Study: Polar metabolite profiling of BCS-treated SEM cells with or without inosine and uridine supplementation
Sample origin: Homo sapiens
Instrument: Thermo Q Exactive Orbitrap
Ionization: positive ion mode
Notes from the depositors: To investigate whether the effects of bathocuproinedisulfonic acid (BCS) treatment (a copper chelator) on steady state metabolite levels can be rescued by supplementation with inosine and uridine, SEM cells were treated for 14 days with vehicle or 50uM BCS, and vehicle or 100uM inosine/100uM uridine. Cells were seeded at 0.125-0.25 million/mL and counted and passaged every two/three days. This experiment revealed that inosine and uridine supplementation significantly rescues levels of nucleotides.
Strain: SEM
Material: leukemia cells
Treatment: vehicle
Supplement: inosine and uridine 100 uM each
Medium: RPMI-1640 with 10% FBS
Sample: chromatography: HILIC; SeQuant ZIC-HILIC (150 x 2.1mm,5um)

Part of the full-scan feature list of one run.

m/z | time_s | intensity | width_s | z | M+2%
244.079 | 589 | 4.8e5 | 12 | - | -
264.047 | 589 | 1.6e5 | 30 | - | -
304.161 | 589 | 1.3e5 | 20 | - | -
95.060 | 589 | 7.2e4 | 13 | - | -
246.001 | 589 | 7.2e4 | 13 | - | -
150.998 | 589 | 6.7e4 | 10 | - | -
358.368 | 589 | 6.1e4 | 7 | - | -
223.075 | 590 | 3.6e5 | 19 | - | -
245.027 | 590 | 2.5e5 | 15 | - | -
333.021 | 590 | 1.5e5 | 13 | - | -
146.165 | 590 | 1.5e5 | 31 | - | -
198.097 | 590 | 8.5e4 | 14 | - | -
266.172 | 590 | 6.6e4 | 12 | - | -
158.045 | 590 | 6.4e4 | 12 | - | -
317.047 | 592 | 7.8e5 | 16 | - | -
347.071 | 592 | 6.0e5 | 27 | - | -
369.053 | 592 | 5.6e5 | 13 | 1 | -
234.077 | 592 | 3.1e5 | 31 | - | -
200.164 | 592 | 1.1e5 | 24 | - | -
405.100 | 592 | 6.2e4 | 9 | - | -
290.240 | 592 | 6.0e4 | 19 | - | -
184.067 | 593 | 4.9e5 | 24 | - | -
387.070 | 593 | 1.8e5 | 12 | - | -
307.026 | 593 | 1.6e5 | 10 | - | -
391.101 | 593 | 1.1e5 | 8 | - | -
361.037 | 593 | 1.0e5 | 24 | - | -
360.139 | 593 | 8.0e4 | 15 | - | -
264.055 | 593 | 7.0e4 | 14 | - | -
386.146 | 593 | 6.6e4 | 6 | - | -
329.061 | 594 | 4.2e5 | 21 | - | -
299.037 | 594 | 3.7e5 | 13 | - | -
230.027 | 594 | 2.7e5 | 39 | - | -
403.084 | 594 | 2.0e5 | 38 | - | -
327.032 | 594 | 1.6e5 | 19 | - | -
415.084 | 594 | 1.3e5 | 14 | - | -
346.087 | 594 | 9.1e4 | 15 | - | -
130.123 | 594 | 8.2e4 | 9 | - | -
233.046 | 594 | 8.1e4 | 21 | - | -
142.086 | 594 | 7.4e4 | 8 | - | -
315.011 | 594 | 7.1e4 | 8 | - | -
758.568 | 594 | 6.9e4 | 12 | - | -
289.053 | 595 | 7.4e5 | 26 | 1 | -
345.042 | 595 | 4.7e5 | 16 | 1 | -
598.000 | 595 | 1.4e5 | 37 | - | -
526.431 | 595 | 9.0e4 | 17 | - | -
276.155 | 596 | 1.2e5 | 13 | - | -
504.965 | 596 | 1.0e5 | 12 | - | -
118.079 | 596 | 8.1e4 | 16 | - | -
475.048 | 596 | 7.0e4 | 5 | - | -
363.032 | 597 | 3.4e5 | 14 | - | -
281.027 | 597 | 1.9e5 | 10 | - | -
463.070 | 597 | 1.1e5 | 22 | - | -
277.055 | 599 | 3.0e5 | 24 | - | -
404.060 | 599 | 1.6e5 | 30 | - | -
388.085 | 599 | 6.1e4 | 5 | - | -
261.071 | 600 | 8.9e5 | 16 | - | -
489.085 | 600 | 2.7e5 | 26 | - | -
482.997 | 600 | 1.8e5 | 19 | - | -
205.082 | 600 | 1.7e5 | 19 | - | -
419.059 | 600 | 1.1e5 | 14 | - | -
414.104 | 600 | 1.1e5 | 7 | - | -
313.029 | 600 | 1.0e5 | 12 | - | -
415.029 | 600 | 7.6e4 | 7 | - | -
200.056 | 601 | 3.7e5 | 13 | - | -
297.021 | 601 | 1.2e5 | 16 | - | -
424.108 | 601 | 1.1e5 | 47 | - | -
307.077 | 601 | 9.7e4 | 22 | - | -
243.061 | 601 | 9.2e4 | 12 | - | -
500.023 | 601 | 8.4e4 | 16 | - | -
140.034 | 601 | 8.1e4 | 35 | - | -
458.114 | 601 | 7.2e4 | 21 | - | -
232.081 | 602 | 9.3e5 | 5 | - | -
319.077 | 602 | 8.7e5 | 5 | - | -
275.087 | 602 | 8.2e5 | 5 | - | -
340.087 | 602 | 7.3e5 | 22 | - | -
249.108 | 602 | 6.2e5 | 5 | - | -
252.993 | 602 | 5.1e5 | 14 | - | -
213.087 | 602 | 4.0e5 | 13 | - | -
291.082 | 602 | 3.5e5 | 21 | - | -
182.045 | 602 | 3.2e5 | 14 | - | -
273.037 | 602 | 2.6e5 | 16 | - | -
271.044 | 602 | 2.2e5 | 19 | - | -
367.098 | 602 | 2.1e5 | 52 | - | -
287.039 | 602 | 2.0e5 | 27 | - | -
274.055 | 602 | 1.9e5 | 20 | - | -
332.061 | 602 | 1.7e5 | 24 | - | -
452.103 | 602 | 1.7e5 | 30 | - | -
349.087 | 602 | 1.5e5 | 24 | - | -
318.081 | 602 | 1.5e5 | 23 | - | -
241.032 | 602 | 1.2e5 | 16 | - | -
175.043 | 602 | 1.2e5 | 29 | - | -
245.077 | 602 | 1.1e5 | 7 | - | -
396.094 | 602 | 1.1e5 | 17 | - | -
169.013 | 602 | 9.9e4 | 13 | - | -
193.054 | 602 | 9.1e4 | 31 | - | -
240.050 | 602 | 8.7e4 | 14 | - | -
326.048 | 602 | 7.3e4 | 7 | - | -
171.040 | 602 | 7.1e4 | 13 | - | -
305.050 | 603 | 7.9e5 | 16 | 1 | -
259.045 | 603 | 6.6e5 | 14 | - | -
